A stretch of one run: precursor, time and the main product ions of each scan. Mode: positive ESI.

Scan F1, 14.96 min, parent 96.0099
<pre>
	(77.999, 5)
	(81.988, 2)
	(84.013, 2)
	(86.007, 36)
	(86.984, 2)
	(87.005, 100)
	(88.954, 6)
	(90.948, 24)
	(94.066, 3)
	(96.010, 45)
</pre>

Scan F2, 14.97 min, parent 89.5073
<pre>
	(78.000, 6)
	(79.019, 3)
	(81.937, 2)
	(82.997, 4)
	(86.006, 4)
	(87.005, 100)
	(88.005, 1)
</pre>

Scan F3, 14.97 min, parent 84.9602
<pre>
	(77.994, 22)
	(81.938, 24)
	(84.959, 100)
</pre>

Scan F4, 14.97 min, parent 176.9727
<pre>
	(81.906, 16)
	(84.936, 16)
	(84.960, 100)
	(86.946, 12)
	(91.057, 12)
	(97.968, 15)
	(98.968, 11)
	(102.961, 11)
	(114.971, 31)
	(115.980, 23)
	(116.973, 25)
	(125.988, 12)
	(128.950, 61)
	(131.974, 18)
	(133.911, 13)
	(133.987, 17)
	(134.958, 25)
	(134.984, 17)
	(135.945, 40)
	(137.024, 18)
	(137.965, 17)
	(141.959, 50)
	(146.964, 22)
	(150.949, 12)
	(150.968, 11)
	(151.937, 21)
	(152.943, 12)
	(152.969, 33)
	(153.958, 37)
	(153.982, 14)
	(155.981, 13)
	(156.964, 11)
	(158.963, 17)
	(159.972, 45)
	(160.989, 25)
	(169.948, 14)
</pre>

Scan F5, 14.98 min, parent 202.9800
<pre>
	(84.959, 30)
	(111.984, 12)
	(113.964, 16)
	(114.973, 23)
	(115.978, 86)
	(116.975, 58)
	(118.943, 25)
	(119.947, 14)
	(124.970, 16)
	(128.951, 27)
	(129.950, 13)
	(131.974, 48)
	(132.970, 17)
	(133.991, 60)
	(134.048, 12)
	(134.986, 51)
	(136.950, 22)
	(141.960, 13)
	(149.986, 30)
	(150.986, 21)
	(153.960, 15)
	(154.975, 16)
	(155.980, 12)
	(156.984, 15)
	(158.961, 28)
	(158.986, 29)
	(159.970, 68)
	(160.967, 18)
	(163.938, 21)
	(176.975, 20)
	(177.975, 100)
	(178.973, 64)
	(180.986, 19)
	(181.952, 20)
	(195.970, 16)
	(198.996, 12)
</pre>

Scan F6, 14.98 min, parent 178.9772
<pre>
	(91.950, 14)
	(95.975, 29)
	(97.971, 9)
	(107.950, 20)
	(109.967, 9)
	(111.970, 31)
	(112.993, 10)
	(113.962, 10)
	(113.992, 10)
	(114.943, 9)
	(114.977, 13)
	(120.047, 9)
	(124.969, 14)
	(128.954, 11)
	(132.970, 11)
	(134.953, 10)
	(139.962, 48)
	(144.980, 12)
	(148.980, 9)
	(149.013, 13)
	(150.966, 9)
	(151.000, 13)
	(152.964, 30)
	(153.935, 8)
	(153.955, 11)
	(153.978, 10)
	(155.972, 18)
	(157.975, 100)
	(158.963, 39)
	(159.966, 21)
	(160.969, 12)
	(163.962, 14)
	(175.984, 11)
	(176.917, 8)
	(176.971, 41)
	(177.004, 17)
</pre>

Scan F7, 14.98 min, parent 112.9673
<pre>
	(74.931, 2)
	(80.019, 2)
	(88.005, 49)
	(88.025, 2)
	(88.953, 6)
	(89.003, 20)
	(89.965, 6)
	(90.948, 75)
	(97.010, 100)
	(98.008, 38)
	(99.010, 9)
	(99.949, 5)
	(100.017, 2)
	(100.032, 2)
	(100.945, 23)
	(101.890, 2)
	(101.948, 5)
	(103.941, 3)
	(104.893, 2)
	(106.016, 30)
	(106.968, 2)
	(107.015, 9)
	(108.015, 3)
	(108.959, 9)
	(109.024, 3)
	(111.065, 4)
</pre>

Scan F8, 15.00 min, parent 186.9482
<pre>
	(74.953, 18)
	(84.961, 21)
	(89.941, 15)
	(90.947, 19)
	(97.970, 48)
	(97.992, 15)
	(98.952, 14)
	(100.945, 15)
	(105.932, 24)
	(113.963, 14)
	(114.958, 21)
	(114.972, 27)
	(116.971, 30)
	(117.946, 12)
	(117.980, 92)
	(118.942, 65)
	(119.948, 28)
	(119.973, 44)
	(123.946, 16)
	(125.966, 12)
	(126.967, 16)
	(127.975, 16)
	(131.977, 23)
	(135.943, 54)
	(136.954, 28)
	(143.962, 26)
	(145.933, 39)
	(146.963, 41)
	(153.957, 42)
	(159.970, 15)
	(161.968, 23)
	(162.007, 16)
	(163.941, 100)
	(179.956, 17)
	(179.981, 14)
	(181.952, 62)
</pre>

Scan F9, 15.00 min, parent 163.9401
<pre>
	(84.960, 100)
	(89.868, 6)
	(89.939, 9)
	(98.957, 12)
	(98.978, 10)
	(100.948, 13)
	(102.965, 5)
	(108.950, 17)
	(113.962, 32)
	(117.979, 37)
	(118.964, 11)
	(119.944, 13)
	(121.030, 12)
	(124.085, 12)
	(125.963, 19)
	(128.963, 12)
	(131.004, 12)
	(136.952, 11)
	(139.982, 11)
	(140.966, 12)
	(141.028, 17)
	(141.971, 10)
	(142.968, 15)
	(143.999, 25)
	(144.958, 10)
	(144.987, 27)
	(145.025, 12)
	(146.968, 15)
	(149.980, 10)
	(155.976, 7)
	(157.974, 9)
	(158.965, 9)
	(159.966, 25)
	(160.951, 9)
	(161.970, 10)
	(163.943, 10)
</pre>

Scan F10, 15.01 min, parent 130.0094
<pre>
	(87.003, 19)
	(87.971, 14)
	(88.008, 27)
	(88.951, 12)
	(88.983, 11)
	(89.940, 21)
	(90.902, 21)
	(90.948, 38)
	(95.036, 15)
	(97.011, 48)
	(98.998, 13)
	(99.951, 39)
	(101.938, 10)
	(105.997, 12)
	(106.017, 16)
	(107.950, 13)
	(108.988, 15)
	(110.976, 13)
	(111.967, 13)
	(112.956, 19)
	(113.964, 100)
	(114.027, 19)
	(114.972, 33)
	(115.963, 12)
	(118.966, 16)
	(121.960, 13)
	(124.954, 10)
	(124.969, 20)
	(127.946, 38)
</pre>

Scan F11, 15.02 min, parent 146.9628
<pre>
	(78.999, 15)
	(84.958, 10)
	(85.938, 8)
	(85.950, 8)
	(85.965, 13)
	(90.946, 9)
	(92.900, 7)
	(97.970, 10)
	(101.969, 14)
	(103.946, 13)
	(104.008, 20)
	(105.044, 12)
	(108.913, 10)
	(113.961, 20)
	(114.975, 10)
	(116.970, 10)
	(120.978, 13)
	(121.966, 100)
	(122.023, 14)
	(122.971, 8)
	(123.963, 37)
	(124.015, 17)
	(124.834, 20)
	(128.950, 48)
	(130.973, 14)
	(131.001, 10)
	(131.953, 8)
	(131.977, 29)
	(136.953, 8)
	(137.955, 7)
	(138.954, 11)
	(139.960, 11)
	(140.954, 20)
	(144.947, 7)
	(144.981, 7)
	(146.961, 10)
</pre>

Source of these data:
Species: Mus musculus
Acquired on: Bruker impact HD (Q-TOF)
Sample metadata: time: embryonic day 15.5
Title: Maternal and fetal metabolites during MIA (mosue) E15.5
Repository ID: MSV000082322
